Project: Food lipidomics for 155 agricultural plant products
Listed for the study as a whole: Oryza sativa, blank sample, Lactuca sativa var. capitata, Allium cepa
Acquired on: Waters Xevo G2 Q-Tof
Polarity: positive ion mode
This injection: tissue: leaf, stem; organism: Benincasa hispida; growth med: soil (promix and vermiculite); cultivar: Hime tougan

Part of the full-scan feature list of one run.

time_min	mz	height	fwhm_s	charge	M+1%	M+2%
10.09	688.4962	7.5e2	6	1	46	-
10.09	714.5142	6.2e2	4	-	-	-
10.09	139.1261	4.3e2	2	-	-	-
10.09	887.8369	4.4e2	2	-	-	-
10.09	171.1521	3.9e2	2	-	-	-
10.09	780.5591	3.6e2	3	-	-	-
10.10	958.8606	6.2e2	2	-	-	-
10.10	809.7979	5.8e2	2	-	-	-
10.10	155.1020	3.9e2	2	-	-	-
10.10	128.1055	1.1e3	5	-	-	-
10.10	536.4355	8.8e2	7	-	-	-
10.11	893.5432	1.2e3	5	1	49	33
10.11	158.1551	4.3e2	1	-	-	-
10.11	167.0329	4.1e2	4	-	-	-
10.11	263.1950	3.3e2	4	-	-	-
10.11	190.9591	9.0e2	4	-	-	-
10.11	338.3411	5.6e2	1	-	-	-
10.11	911.8419	4.8e2	1	-	-	-
10.11	713.4797	4.2e2	4	-	-	-
10.11	142.1252	3.8e2	2	-	-	-
10.12	207.1554	4.0e2	3	-	-	-
10.12	392.2843	3.8e2	3	-	-	-
10.12	871.5847	1.3e3	2	-	-	-
10.12	809.8228	5.0e2	3	-	-	-
10.12	959.8859	3.7e2	5	-	-	-
10.12	712.4797	3.5e2	2	-	-	-
10.13	691.5150	6.5e2	2	-	-	-
10.13	1034.8961	4.3e2	2	-	-	-
10.13	198.1585	3.8e2	2	-	-	-
10.13	713.4983	3.6e2	4	-	-	-
10.13	129.0958	3.6e2	2	-	-	-
10.13	809.8067	3.3e2	2	-	-	-
10.14	111.0879	1.2e3	1	-	-	-
10.14	155.1140	7.4e2	2	-	-	-
10.14	884.8386	6.5e2	1	-	-	-
10.14	170.1554	3.4e2	3	-	-	-
10.14	871.5733	1.5e3	5	-	-	-
10.14	893.5311	8.7e2	2	-	-	-
10.14	690.5157	7.5e2	3	-	-	-
10.14	171.1493	7.1e2	5	-	-	-
10.14	984.9131	6.3e2	3	-	-	-
10.14	926.8722	4.9e2	2	-	-	-
10.14	715.5038	4.4e2	4	-	-	-
10.15	142.1213	6.5e2	2	-	-	-
10.15	984.8941	5.9e2	5	-	-	-
10.15	128.1070	1.1e3	14	-	-	-
10.16	139.1244	5.4e2	3	-	-	-
10.16	713.9808	3.5e2	2	-	-	-
10.16	978.9373	3.4e2	2	-	-	-
10.16	111.0916	1.1e3	32	-	-	-
10.16	714.5017	9.8e2	7	-	-	-
10.16	872.5668	8.6e2	1	1	29	-
10.16	780.5697	3.7e2	3	-	-	-
10.16	190.9571	6.1e2	2	-	-	-
10.16	780.5535	3.4e2	4	-	-	-
10.17	279.1536	6.0e2	2	-	-	-
10.17	149.0234	9.3e2	6	-	-	-
10.17	151.1210	6.5e2	5	-	-	-
10.17	712.4959	5.2e2	4	-	-	-
10.17	719.4482	3.6e2	1	-	-	-
10.18	427.3726	6.0e2	6	-	-	-
10.18	537.4353	4.9e2	3	-	-	-
10.18	920.8590	3.9e2	2	-	-	-
10.19	758.5815	3.2e2	1	-	-	-
10.19	925.8769	7.0e2	3	-	-	-
10.19	927.8394	4.6e2	4	-	-	-
10.19	125.1027	3.9e2	3	-	-	-
10.19	946.8964	3.6e2	2	-	-	-
10.19	155.1220	3.3e2	3	-	-	-
10.20	139.1190	6.0e2	1	-	-	-
10.20	912.8798	5.2e2	6	-	-	-
10.20	392.2821	4.8e2	2	-	-	-
10.20	782.5641	3.8e2	4	-	-	-
10.20	1050.9160	5.1e2	2	-	-	-
10.21	714.5303	3.3e2	1	-	-	-
10.21	758.5587	4.9e2	6	-	-	-
10.21	914.8659	4.8e2	2	-	-	-
10.21	184.1677	3.4e2	2	-	-	-
10.22	887.8521	1.5e3	2	-	-	-
10.22	153.1269	5.7e2	1	-	-	-
10.22	1050.8852	3.3e2	4	-	-	-
10.22	190.9596	7.9e2	3	-	-	-
10.22	1089.9378	6.7e2	2	-	-	-
10.22	125.1093	6.0e2	1	-	-	-
10.22	171.1537	3.5e2	3	-	-	-
10.22	980.9173	3.2e2	2	-	-	-
10.23	894.5544	8.9e2	5	-	-	-
10.23	925.8801	5.6e2	1	-	-	-
10.23	139.1225	5.4e2	1	-	-	-
10.23	908.8854	4.6e2	2	-	-	-
10.23	197.1600	4.0e2	2	-	-	-
10.23	156.1396	3.6e2	4	-	-	-
10.23	693.4351	3.4e2	2	-	-	-
10.23	927.8846	9.4e2	3	-	-	-
10.23	690.5086	9.0e2	7	-	-	-
10.23	908.8727	6.4e2	4	-	-	-
10.23	1005.8928	3.2e2	3	-	-	-
10.24	1090.9366	7.4e2	3	-	-	-
10.24	1091.9539	6.5e2	5	-	-	-
10.24	537.4438	5.1e2	3	-	-	-
10.24	301.2171	4.3e2	3	-	-	-
10.24	929.8951	3.6e2	4	-	-	-
10.24	147.9302	1.1e3	15	-	-	-
10.24	893.5268	6.0e2	2	-	-	-
10.24	927.9013	5.3e2	1	-	-	-
10.24	979.8751	3.4e2	2	-	-	-
10.25	712.5033	6.8e2	3	-	-	-
10.25	1004.9237	6.4e2	4	-	-	-
10.25	125.1077	6.2e2	2	-	-	-
10.25	1066.7462	5.3e2	6	-	-	-
10.25	888.8272	5.2e2	3	-	-	-
10.25	137.1067	3.2e2	4	-	-	-
10.25	1018.9386	1.6e3	3	-	-	-
10.25	928.8837	7.0e2	4	-	-	-
10.25	717.7215	5.1e2	3	-	-	-
10.25	927.8503	5.1e2	4	-	-	-
10.25	925.8623	3.9e2	2	-	-	-
10.25	714.5247	3.1e2	2	-	-	-
10.26	1050.9285	1.1e3	6	-	-	-
10.26	872.5770	7.0e2	10	-	-	-
10.26	171.1440	5.5e2	4	-	-	-
10.26	892.5350	5.3e2	3	-	-	-
10.26	392.2774	5.0e2	2	-	-	-
10.26	977.7096	4.6e2	3	-	-	-
10.26	1017.9196	1.7e3	5	-	-	-
10.26	149.0226	1.0e3	14	-	-	-
10.26	1092.9589	5.3e2	3	-	-	-
10.27	716.7246	7.4e2	5	-	-	-
10.27	1089.9314	7.3e2	2	-	-	-
10.27	167.0347	5.3e2	3	-	-	-
10.27	716.5205	3.7e2	2	-	-	-
10.27	1020.9571	3.4e2	2	-	-	-
10.27	183.1461	7.4e2	2	-	-	-
10.27	1067.7565	7.2e2	6	-	-	-
10.27	1066.7683	6.3e2	3	-	-	-
10.27	1005.9199	4.8e2	3	-	-	-
10.27	712.4777	4.1e2	3	-	-	-
10.28	688.4914	7.3e2	3	-	-	-
10.28	871.5712	1.0e3	5	-	-	-
10.28	155.1174	5.8e2	5	-	-	-
10.28	885.8653	3.9e2	2	-	-	-
10.28	129.1014	5.6e2	4	-	-	-
10.28	691.5155	4.7e2	4	-	-	-
10.28	279.1614	3.3e2	2	-	-	-
10.29	712.4951	7.7e2	2	-	-	-
10.29	1574.4146	3.1e2	3	-	-	-
10.30	1575.4487	4.3e2	4	-	-	-
10.30	935.8867	3.3e2	3	-	-	-
10.30	893.5384	1.2e3	2	-	-	-
10.30	139.1228	6.0e2	1	-	-	-
10.30	427.3752	5.7e2	6	-	-	-
10.30	1067.7686	4.9e2	3	-	-	-
10.30	1051.9065	4.2e2	2	-	-	-
10.31	887.8295	9.9e2	2	-	-	-
10.31	114.0916	8.3e2	9	-	-	-
10.31	894.5644	4.5e2	2	-	-	-
10.31	1573.4450	4.1e2	4	-	-	-
10.31	695.4459	3.8e2	2	-	-	-
10.31	895.5460	3.1e2	5	-	-	-
10.31	871.5805	1.4e3	8	-	-	-
10.31	151.1241	6.1e2	3	-	-	-
10.31	156.1359	4.7e2	4	-	-	-
10.31	142.1221	4.3e2	4	-	-	-
10.31	170.1156	3.9e2	2	-	-	-
10.31	934.8873	3.8e2	2	-	-	-
10.31	927.8715	3.4e2	1	-	-	-
10.32	756.5531	6.0e2	2	-	-	-
10.32	689.4966	4.0e2	6	-	-	-
10.32	151.1203	3.6e2	2	-	-	-
10.32	713.5026	3.3e2	2	-	-	-
10.32	392.2784	3.2e2	3	-	-	-
10.33	170.1262	1.0e3	3	-	-	-
10.33	450.3577	3.4e2	3	-	-	-
10.33	1090.9327	3.1e2	2	-	-	-
10.33	934.8619	9.6e2	3	-	-	-
10.34	1048.9297	5.0e2	3	-	-	-
10.34	688.4999	7.6e2	9	-	-	-
10.34	1574.4343	6.2e2	3	-	-	-
10.34	926.8619	5.3e2	1	-	-	-
10.34	912.8583	4.0e2	1	-	-	-
10.35	183.1487	8.6e2	13	-	-	-
10.35	139.1166	6.3e2	2	-	-	-
10.35	715.4895	4.6e2	2	-	-	-
10.35	279.1621	3.8e2	2	-	-	-
10.35	155.1182	1.0e3	3	-	-	-
10.35	893.5505	7.3e2	2	-	-	-
10.35	125.1048	6.6e2	5	-	-	-
10.35	934.8764	3.4e2	4	-	-	-
10.35	691.5193	3.2e2	1	-	-	-
10.35	1286.0679	3.2e2	2	-	-	-
10.35	427.3601	5.5e2	2	-	-	-
10.36	922.8851	3.6e2	3	-	-	-
10.36	199.1690	3.5e2	4	-	-	-
10.37	149.9320	1.0e3	8	-	-	-
10.37	170.1296	1.4e3	16	-	-	-
10.37	536.4356	1.3e3	6	-	-	-
10.37	873.5768	4.4e2	4	-	-	-
10.38	171.1490	6.3e2	7	-	-	-
10.38	834.8302	3.5e2	5	-	-	-
10.39	301.2179	4.2e2	7	-	-	-
10.39	719.4640	3.3e2	2	-	-	-
10.39	121.1194	3.3e2	2	-	-	-
10.39	151.1276	4.9e2	6	-	-	-
10.40	967.8833	7.6e2	1	-	-	-
10.40	137.1068	7.1e2	2	-	-	-
10.40	450.3718	5.4e2	1	-	-	-
10.40	969.9321	4.7e2	1	-	-	-
10.40	156.1420	3.7e2	2	-	-	-
10.40	782.5768	3.1e2	2	-	-	-
10.41	689.5014	1.0e3	2	-	-	-
10.42	139.1229	5.1e2	5	-	-	-
10.42	112.1087	4.1e2	2	-	-	-
10.42	207.1588	4.4e2	5	-	-	-
10.42	199.1612	3.6e2	6	-	-	-
10.43	712.4925	5.7e2	6	-	-	-
10.43	427.3822	5.2e2	3	-	-	-
10.45	537.4381	7.6e2	5	-	-	-
10.45	960.9127	5.6e2	5	-	-	-
10.45	941.8855	5.0e2	5	-	-	-
10.45	1042.9375	4.6e2	2	-	-	-
10.45	969.9510	4.4e2	4	-	-	-
10.45	1043.9666	3.9e2	4	-	-	-
10.45	970.8838	3.4e2	6	-	-	-
10.46	954.8966	1.1e3	7	-	-	-
10.46	970.9345	7.4e2	3	-	-	-
10.46	955.9161	6.4e2	6	-	-	-
10.46	681.6291	4.2e2	6	-	-	-
10.46	137.1114	3.4e2	3	-	-	-
10.47	893.5353	1.4e3	4	1	72	-
10.47	871.5689	1.4e3	6	-	-	-
10.47	892.5422	1.0e3	2	-	-	-
10.47	756.5446	8.5e2	6	-	-	-
10.47	778.5404	6.8e2	2	-	-	-
10.47	907.5346	6.1e2	3	-	-	-
10.47	338.3469	5.4e2	6	-	-	-
10.47	759.5769	5.1e2	5	-	-	-
10.47	887.8338	4.8e2	2	-	-	-
10.47	716.5319	4.3e2	6	-	-	-
10.47	953.8815	4.2e2	5	-	-	-
10.47	891.5301	4.2e2	4	1	66	-
10.48	1015.7348	1.2e3	6	1	70	-
10.48	1018.7440	7.9e2	6	-	-	-
10.48	392.2944	4.7e2	4	-	-	-
10.48	956.8980	4.5e2	6	-	-	-
10.49	1042.9603	4.2e2	2	-	-	-
10.49	716.5191	3.3e2	7	-	-	-
10.50	780.5594	8.8e2	2	-	-	-
10.50	714.4930	5.5e2	5	1	46	-
10.50	786.6074	3.4e2	2	-	-	-
10.50	142.1247	3.4e2	4	-	-	-
10.51	886.8461	1.0e3	5	-	-	-
10.51	997.9080	5.0e2	5	-	-	-
10.51	969.9197	1.2e3	3	-	-	-
10.51	954.9110	1.2e3	7	-	-	-
10.51	450.3606	3.1e2	10	-	-	-
10.52	147.9319	1.3e3	16	-	-	-
10.52	188.9577	9.2e2	23	-	-	-
10.52	908.5113	3.1e2	2	-	-	-
10.52	537.4310	4.5e2	5	-	-	-
10.52	199.1674	4.2e2	2	-	-	-
10.52	922.8693	3.8e2	12	-	-	-
10.52	797.5228	6.4e2	5	-	-	-
10.52	913.8429	5.1e2	1	-	-	-
10.52	912.8715	4.8e2	2	-	-	-
10.52	895.5568	3.6e2	4	-	-	-
10.52	781.5621	3.4e2	3	-	-	-
10.53	169.1334	1.8e3	21	-	-	-
10.53	111.0899	9.6e2	2	-	-	-
10.53	427.3807	7.2e2	2	-	-	-
10.53	887.8468	7.0e2	2	-	-	-
10.53	908.5281	6.6e2	1	-	-	-
10.53	1017.7640	3.9e2	1	-	-	-
10.53	914.8715	3.3e2	1	1	64	-
10.53	836.8564	7.8e2	3	-	-	-
10.53	151.1241	5.2e2	4	-	-	-
10.53	756.5698	5.0e2	2	-	-	-
10.53	780.5423	3.8e2	6	-	-	-
10.54	954.8750	5.5e2	2	-	-	-
10.54	681.7266	4.5e2	6	-	-	-
10.54	996.9328	3.7e2	2	-	-	-
10.54	878.8771	3.2e2	3	-	-	-
10.54	871.5686	1.5e3	4	-	-	-
10.54	907.5194	5.1e2	2	-	-	-
10.54	798.5300	4.6e2	2	-	-	-
10.54	892.5242	4.4e2	2	-	-	-
10.54	783.5764	4.2e2	1	-	-	-
10.54	689.4827	3.8e2	2	-	-	-
10.54	784.5714	3.7e2	1	-	-	-
10.55	978.8816	5.7e2	1	-	-	-
10.55	716.5227	4.8e2	2	-	-	-
10.55	782.5602	4.8e2	2	-	-	-
10.55	301.2132	4.5e2	4	-	-	-
10.55	1021.9325	3.5e2	3	-	-	-
10.55	820.8234	3.1e2	3	-	-	-
10.55	149.0193	6.2e2	2	-	-	-
10.55	836.8389	5.2e2	7	-	-	-
10.55	167.0357	3.6e2	3	-	-	-
10.56	149.9316	9.7e2	4	-	-	-
10.56	714.5048	6.1e2	4	-	-	-
10.56	712.4811	5.9e2	3	1	29	-
10.56	129.1038	4.8e2	12	-	-	-
10.56	758.5678	1.2e3	2	-	-	-
10.56	690.5099	9.0e2	2	-	-	-
10.56	784.5841	4.6e2	2	-	-	-
10.56	139.1195	4.2e2	2	-	-	-
10.56	158.1547	3.9e2	5	-	-	-
10.56	689.5043	3.1e2	3	-	-	-
10.56	760.5779	3.1e2	3	-	-	-
10.57	871.5815	1.4e3	8	1	79	-
10.57	125.1074	8.0e2	14	-	-	-
10.57	819.8117	4.9e2	6	-	-	-
10.57	837.8622	4.5e2	2	-	-	-
10.57	680.7452	7.1e2	2	-	-	-
10.57	137.1077	4.0e2	2	-	-	-
10.58	207.1621	4.2e2	2	-	-	-
10.58	575.4985	3.5e2	2	-	-	-
10.58	712.4888	5.8e2	4	-	-	-
10.59	1006.9570	4.6e2	3	-	-	-
10.59	392.2813	3.9e2	2	-	-	-
10.59	536.4427	9.7e2	4	-	-	-
10.60	688.4948	7.9e2	10	-	-	-
10.60	1019.9323	4.9e2	3	-	-	-
10.60	1220.0497	4.1e2	4	-	-	-
10.60	1249.1328	3.7e2	1	-	-	-
10.60	756.5440	3.2e2	1	-	-	-
10.60	171.1365	3.1e2	2	-	-	-
10.60	894.5613	8.3e2	3	-	-	-
10.60	129.1055	5.4e2	3	-	-	-
10.60	1004.9674	5.0e2	4	-	-	-
10.60	167.0334	3.8e2	1	-	-	-
10.60	695.4579	5.0e2	4	-	-	-
10.60	758.5819	3.8e2	4	-	-	-
10.60	1007.9536	3.7e2	2	-	-	-
10.61	301.2140	6.0e2	3	-	-	-
10.61	688.5112	5.1e2	3	-	-	-
10.61	1021.9183	4.1e2	3	-	-	-
10.61	892.5222	3.4e2	2	-	-	-
10.61	1005.9602	5.3e2	3	-	-	-
10.61	139.1243	5.2e2	2	-	-	-
10.61	188.9542	4.9e2	2	-	-	-
10.61	718.7404	4.5e2	4	-	-	-
10.61	198.1585	3.7e2	5	-	-	-
10.61	713.4933	3.5e2	4	-	-	-
10.62	128.1072	9.8e2	12	-	-	-
10.62	759.5720	5.6e2	2	-	-	-
10.62	1019.9063	5.1e2	3	-	-	-
10.62	142.1195	4.7e2	2	-	-	-
10.62	427.3768	4.6e2	2	-	-	-
10.62	714.4931	3.4e2	2	-	-	-
10.62	139.0431	6.8e2	2	-	-	-
10.62	1019.9504	6.0e2	2	-	-	-
10.62	279.1577	5.6e2	1	-	-	-
10.63	980.9012	1.0e3	5	-	-	-
10.63	1020.9464	6.4e2	2	-	-	-
10.63	1006.9306	3.9e2	2	-	-	-
10.64	689.4890	8.4e2	3	-	-	-
10.64	207.1578	6.8e2	2	-	-	-
10.64	714.5137	5.0e2	5	-	-	-
10.64	142.1240	4.8e2	5	-	-	-
10.64	1067.7883	4.5e2	1	-	-	-
10.64	758.5719	4.5e2	2	-	-	-
10.64	892.5441	4.4e2	4	-	-	-
10.64	710.4798	3.3e2	4	-	-	-
10.64	199.1737	5.6e2	3	-	-	-
10.64	1007.9346	5.6e2	1	1	86	-
10.65	190.9584	1.1e3	9	-	-	-
10.65	128.1092	8.0e2	2	-	-	-
10.65	1004.9510	5.6e2	2	-	-	-
10.65	872.6000	5.2e2	4	-	-	-
10.65	894.5617	3.8e2	2	-	-	-
10.65	156.1389	3.3e2	6	-	-	-
10.66	155.1160	6.2e2	10	-	-	-
10.66	129.1043	4.8e2	7	-	-	-
10.66	1021.9368	4.3e2	2	-	-	-
10.66	895.5244	3.1e2	2	-	-	-
10.66	198.1616	3.1e2	2	-	-	-
10.66	392.2883	1.0e3	2	-	-	-
10.66	114.0897	8.3e2	4	-	-	-
10.66	928.8782	4.6e2	2	1	44	-
10.67	953.8871	1.2e3	2	-	-	-
10.67	151.1259	3.7e2	2	-	-	-
10.67	994.9449	3.6e2	1	-	-	-
10.67	1005.9509	3.4e2	3	-	-	-
10.67	716.5118	3.4e2	3	-	-	-
10.68	1008.9514	5.9e2	3	1	75	-
10.68	968.8963	4.9e2	3	-	-	-
10.68	207.1597	4.1e2	3	-	-	-
10.68	1007.9197	3.8e2	2	-	-	-
10.68	940.8775	4.4e2	3	-	-	-
10.68	301.2191	3.4e2	2	-	-	-
10.69	690.5055	7.6e2	8	-	-	-
10.69	537.4432	5.0e2	3	-	-	-
10.69	183.1498	9.0e2	14	-	-	-
10.69	170.1546	3.6e2	5	-	-	-
10.69	167.0347	3.4e2	2	-	-	-
10.69	969.9312	3.2e2	3	-	-	-
10.70	170.1296	1.5e3	12	-	-	-
10.70	893.5319	8.9e2	3	-	-	-
10.70	151.1226	6.3e2	9	-	-	-
10.70	171.1500	5.1e2	2	-	-	-
